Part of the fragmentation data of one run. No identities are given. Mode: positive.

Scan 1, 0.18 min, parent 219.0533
mz,intensity
54.9853,4
71.9508,4
91.0547,3
98.9718,100
99.9764,3
113.0554,3
115.0552,2
136.9175,3
145.0935,3
158.9904,39
159.0269,20
159.9914,2
177.0606,2
177.9751,4
184.0950,2
202.1042,2
203.1365,14

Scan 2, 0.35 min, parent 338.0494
mz,intensity
71.0378,17
73.0363,5
88.0637,14
90.0612,4
105.0884,5
124.0390,3
141.0671,4
143.0651,2
177.0424,87
179.0397,100
194.0708,3
196.0667,4
230.0459,6
232.0413,10
283.0474,4
285.0483,20
320.1023,2
320.1742,2
321.1606,2
321.2411,2
338.0488,3

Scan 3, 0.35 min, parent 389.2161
mz,intensity
89.0588,1
115.0415,1
125.0978,2
126.0258,1
132.0735,1
133.0856,2
134.0858,1
169.0843,1
171.1032,3
177.0417,3
178.1151,1
201.1061,1
209.0761,10
215.1311,2
221.1472,1
222.1343,1
229.1431,5
231.0568,5
243.1585,2
247.1536,1
253.1096,2
257.1752,38
283.0476,3
284.1114,2
295.0841,2
317.1945,3
319.1509,2
331.2068,4
336.0425,2
353.0551,2
354.1595,1
354.2052,2
371.2099,5
371.2610,2
372.2339,18
389.2144,100

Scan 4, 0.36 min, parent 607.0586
mz,intensity
89.0608,26
133.0847,31
177.1111,25
191.1298,18
247.0331,19
291.1268,17
307.0966,22
319.1550,21
321.1094,20
333.0975,19
379.0602,25
403.0872,36
405.1706,18
419.1780,25
421.2305,46
455.1541,20
509.2602,26
509.2982,49
524.9510,53
525.2652,62
534.8530,39
547.2527,70
558.3154,25
570.8957,32
571.0959,53
571.2216,30
572.3093,17
589.2353,22
589.8429,22
590.2310,22
590.3302,29
590.3780,100
598.3375,21
598.3597,58

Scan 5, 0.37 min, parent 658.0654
mz,intensity
59.0522,6
89.0615,7
112.8966,10
114.8925,6
133.0849,13
147.1004,9
166.9491,6
177.1104,9
191.1286,8
220.9397,5
276.8979,5
313.9954,6
323.0687,8
336.1225,5
351.0890,5
352.1029,10
365.9417,5
412.0522,7
462.1911,5
486.9933,6
494.0549,5
521.2630,5
526.2264,6
527.2026,6
543.1641,7
560.1580,10
576.1989,5
583.9153,5
609.3427,22
617.3335,6
622.2084,100

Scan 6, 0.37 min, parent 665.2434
mz,intensity
112.8962,4
133.0850,5
177.1159,3
315.1004,6
315.1345,14
329.0564,3
333.1129,5
335.1225,5
351.0971,16
353.0994,3
355.0671,9
371.0385,9
402.9758,8
409.0571,5
443.1413,8
461.1573,4
463.1774,3
501.1336,5
529.2062,11
547.2216,5
566.9990,10
567.3138,45
569.1984,5
583.3063,5
587.2053,6
605.2352,14
605.2786,10
616.3583,7
627.2193,6
629.0837,3
629.1515,3
629.1832,6
629.2266,15
647.2308,20
648.4373,4
665.2467,100

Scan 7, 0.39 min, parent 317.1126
mz,intensity
136.9402,100
218.9429,44
234.9175,24
317.1102,10

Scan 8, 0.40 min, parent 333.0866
mz,intensity
136.9398,100
234.9165,52
333.0854,20

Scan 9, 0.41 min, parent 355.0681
mz,intensity
114.9001,1
136.9450,1
138.9406,1
172.9058,1
190.9961,1
212.9557,1
234.9390,3
256.9901,1
257.0681,1
257.1020,1
273.0871,1
294.9265,2
295.0366,1
317.1212,2
337.0942,2
338.0901,3
355.0669,100

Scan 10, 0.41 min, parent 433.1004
mz,intensity
136.9402,72
138.9384,45
176.8752,6
234.9165,61
236.9151,84
237.0291,4
332.8924,29
334.8925,100
335.1240,58
351.0969,78
372.8334,3
433.1001,52

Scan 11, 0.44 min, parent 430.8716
mz,intensity
136.9399,80
234.9168,100
332.8934,83
430.8694,21

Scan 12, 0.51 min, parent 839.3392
mz,intensity
425.1359,43
453.1665,100
839.3376,12

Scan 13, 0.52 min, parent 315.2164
mz,intensity
55.0564,2
81.0727,2
111.0802,2
125.0959,7
131.0798,2
144.0831,3
147.1183,3
150.0913,3
153.0912,3
165.1231,5
171.1033,10
174.0896,3
187.1124,4
193.1225,6
194.0919,2
211.0866,2
211.1323,8
213.0938,3
227.1160,2
229.1424,14
239.1644,5
241.0990,4
243.1038,2
243.1180,4
254.1079,2
255.1165,9
257.1770,5
269.1256,6
280.1710,3
280.1940,2
287.1252,2
297.1237,6
297.1763,3
297.2007,5
297.2130,3
315.2146,100

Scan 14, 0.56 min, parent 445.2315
mz,intensity
59.0636,16
105.0338,4
105.0408,1
117.0724,4
133.0616,1
133.1031,1
134.0939,5
147.1164,1
161.1261,1
171.1009,1
177.0829,1
177.0932,2
194.1173,24
224.1074,16
252.1008,3
253.1857,1
253.2003,1
257.1769,1
271.2059,2
347.1378,1
363.1867,1
385.1830,3
409.2867,1
427.2681,8
428.3058,2
445.2299,100

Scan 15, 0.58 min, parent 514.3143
mz,intensity
55.0593,1
83.0883,2
100.1143,21
119.0868,9
135.0821,2
281.1384,2
415.2115,16
454.1594,1
497.3634,1
505.8601,1
512.6729,1
514.3148,100

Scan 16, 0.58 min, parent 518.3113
mz,intensity
102.1291,8
103.1308,3
104.1086,100
119.0867,3
257.1741,3
313.2370,2
315.2157,5
415.2047,3
477.1249,2
477.1410,3
483.2928,10
483.3156,4
483.3371,7
500.3354,4
501.3037,4
501.3385,3
501.3738,4
509.8253,2
518.3161,81

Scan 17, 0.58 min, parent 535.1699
mz,intensity
437.1960,4
453.1667,100
500.3277,18
518.3401,4
535.1699,10

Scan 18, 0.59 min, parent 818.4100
mz,intensity
119.0866,12
135.0808,3
267.1230,2
281.1384,5
387.1809,27
404.2076,16
415.2121,100
432.2390,47
818.4092,24

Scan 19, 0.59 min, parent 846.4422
mz,intensity
119.0866,14
135.0816,6
281.1393,13
295.1187,4
397.2014,4
415.2101,100
432.2366,49
846.4366,18

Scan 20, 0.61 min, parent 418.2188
mz,intensity
91.0547,2
117.0705,2
118.0753,1
119.0544,2
119.0865,45
120.0901,43
121.0923,12
122.0986,3
129.0600,1
133.0644,2
134.0714,2
135.0815,8
136.0854,2
137.0831,2
183.1023,1
201.1141,5
207.1708,2
229.1416,2
281.1378,2
284.1589,2
287.1888,3
323.1894,2
365.2453,1
365.2710,2
382.2744,2
383.2146,2
383.2381,2
383.2816,2
383.3239,3
390.1819,1
401.1654,2
401.1786,2
401.2114,38
401.2646,4
401.3554,2
418.2202,100

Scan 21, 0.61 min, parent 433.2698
mz,intensity
69.0370,4
91.0562,3
107.0876,10
108.0906,6
111.0458,3
117.0704,2
119.0865,100
120.0899,73
129.0558,7
130.0592,3
133.0657,4
134.0697,2
135.0815,51
136.0850,33
147.0660,6
148.0689,2
281.1392,16
282.1427,25
295.1194,3
296.1218,5
398.2052,7
415.2126,8
416.2143,62

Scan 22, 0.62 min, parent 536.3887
mz,intensity
438.2006,3
453.1633,9
454.1679,100
501.3289,9
519.1384,2
527.8748,7
536.3880,33

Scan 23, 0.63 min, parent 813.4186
mz,intensity
399.2134,13
453.1660,100
455.1629,3
813.4154,8

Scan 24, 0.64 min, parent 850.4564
mz,intensity
119.0863,13
120.0889,9
121.0920,2
133.0869,2
135.0788,3
145.1201,2
159.1389,2
191.1340,2
203.1649,3
249.1632,2
281.1374,2
282.1402,4
283.1402,5
284.1521,2
395.2723,3
415.2091,25
416.2150,53
417.2150,68
418.2195,50
419.2225,17
432.2358,13
433.2405,27
434.2441,38
435.1652,3
435.2459,33
436.2498,13
437.1897,6
438.1957,2
453.1713,3
833.5769,2
847.8585,3
850.4686,100

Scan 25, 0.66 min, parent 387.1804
mz,intensity
105.0712,35
121.0665,7
133.0660,3
175.0155,40
227.0484,4
231.0780,6
267.1233,3
275.0679,10
331.1299,100

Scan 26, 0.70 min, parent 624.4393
mz,intensity
59.0532,2
89.0614,2
131.1081,2
133.0870,4
143.1059,1
145.1238,2
147.1018,1
159.1353,2
175.1290,2
177.1096,3
189.1061,1
189.1506,2
191.1285,2
203.1675,2
209.1546,2
210.0657,2
210.1285,2
210.1600,4
210.1818,1
217.1809,1
263.1856,1
278.7114,2
307.7291,1
351.2368,1
366.2749,2
415.2070,5
432.2401,2
437.1944,3
438.1974,5
453.1663,3
589.3397,1
589.3862,2
615.9268,10
616.4323,1
624.4409,100

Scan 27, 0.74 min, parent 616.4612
mz,intensity
59.0533,2
145.1239,2
147.1028,2
159.1386,5
203.1639,3
217.1816,2
415.2116,2
497.1389,2
498.1473,8
557.1626,42
599.4288,12
607.9316,2
616.4593,100

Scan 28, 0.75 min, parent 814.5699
mz,intensity
89.0595,1
119.0877,1
133.0857,2
145.1251,1
147.0987,1
159.1366,1
189.1522,1
191.1270,1
203.1612,1
337.2089,1
399.2051,1
399.2171,1
399.2413,1
400.1909,1
400.2237,1
400.2549,1
415.2150,5
429.2284,2
432.2369,1
437.1946,1
453.1659,1
454.1706,2
456.3022,1
616.1689,1
806.0275,1
806.0522,1
814.5577,100

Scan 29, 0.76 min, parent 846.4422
mz,intensity
119.0866,11
135.0816,4
281.1390,10
295.1184,2
397.2010,3
415.2100,100
432.2369,27
846.4378,12

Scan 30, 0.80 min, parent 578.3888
mz,intensity
171.1013,3
229.1425,4
257.1739,3
287.1854,3
315.2168,9
427.2688,2
457.2939,3
485.3085,23
543.3525,100
561.3868,5
578.3890,46

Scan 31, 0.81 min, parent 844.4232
mz,intensity
119.0854,11
133.0643,6
135.0815,2
263.1290,12
279.1246,23
281.1409,5
395.1843,10
397.2068,2
413.1966,67
415.2111,100
429.1043,3
429.2246,2
429.2495,3
430.2224,28
430.3606,2
432.2372,26
437.1953,6
438.1975,5
446.2744,3
453.1648,6
453.1805,2
454.1717,6
460.2583,2
616.1776,7
617.1710,4
835.5656,2
844.4235,48

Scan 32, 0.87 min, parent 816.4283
mz,intensity
119.0867,10
133.0649,10
135.0801,2
235.1349,3
251.1282,48
281.1387,6
339.1921,3
385.2012,29
402.2270,26
415.2118,100
432.2380,32
457.2583,2
474.2883,3
616.1725,47
617.1843,4
816.4278,27

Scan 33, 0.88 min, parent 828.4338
mz,intensity
119.0865,12
247.1334,3
263.1273,16
281.1388,2
397.2011,100
397.2836,2
414.2296,92
415.2148,29
432.2377,16
438.1911,3
616.1870,3
828.4294,27

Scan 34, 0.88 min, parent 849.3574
mz,intensity
415.2108,4
416.2117,8
417.2196,6
418.2231,5
435.1585,100
437.1933,32
453.1682,13

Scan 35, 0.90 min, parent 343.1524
mz,intensity
77.0407,2
105.0351,23
163.0751,100
261.1208,3
308.2728,2
326.2860,3

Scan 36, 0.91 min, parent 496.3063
mz,intensity
83.0895,1
100.1130,19
119.0882,4
135.0820,1
197.1902,1
263.1279,3
283.1801,1
322.2373,1
397.2002,4
415.3557,1
433.3177,1
436.1540,1
437.1990,3
438.1839,1
438.2045,2
443.3445,1
461.2965,1
461.3350,1
461.3571,3
479.1884,1
479.3155,2
479.3549,1
479.3753,1
496.3043,100

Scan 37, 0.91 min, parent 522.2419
mz,intensity
105.0719,2
260.9936,5
337.0235,10
385.1645,3
393.0867,40
449.1484,100
466.1812,3
505.2162,19
522.2393,22

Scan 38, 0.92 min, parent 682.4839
mz,intensity
59.0537,1
87.0835,1
89.0617,2
103.0806,1
115.1141,1
131.1057,1
133.0863,4
145.1238,2
159.1401,3
175.1301,2
177.1088,2
184.0738,1
189.1110,1
189.1524,1
191.1256,2
203.1655,2
205.1441,1
221.1408,1
249.1707,2
278.7107,1
286.2685,2
297.1776,1
408.1863,2
415.2127,2
432.2401,2
437.1978,2
439.2957,1
505.1730,1
570.3221,1
578.1833,1
622.1796,3
673.9683,7
674.4518,2
674.4858,1
680.3007,1
682.4828,100

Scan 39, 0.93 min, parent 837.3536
mz,intensity
405.1498,3
421.2221,3
423.1559,100
423.2111,5
432.2353,3
437.1855,6
437.2057,2
438.1857,4
439.1996,3
453.1667,100
453.2134,3
495.2122,11
637.1667,5
777.3161,3
837.3589,38

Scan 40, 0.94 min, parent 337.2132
mz,intensity
81.0709,1
100.1156,1
119.0817,1
123.0780,1
133.0654,5
133.1006,1
149.1106,1
157.1112,2
159.1146,3
167.1463,1
187.1109,6
212.1334,1
219.1584,1
236.1412,1
254.1556,3
277.0978,1
277.1495,1
279.0937,4
295.1380,1
295.2112,1
301.2523,1
302.1802,3
319.2356,1
319.2562,2
319.2650,1
337.2154,100

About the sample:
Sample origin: Homo sapiens
Material: postmortem serum
Method: positive mode
Clinical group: control (non-SIDS death)
Study: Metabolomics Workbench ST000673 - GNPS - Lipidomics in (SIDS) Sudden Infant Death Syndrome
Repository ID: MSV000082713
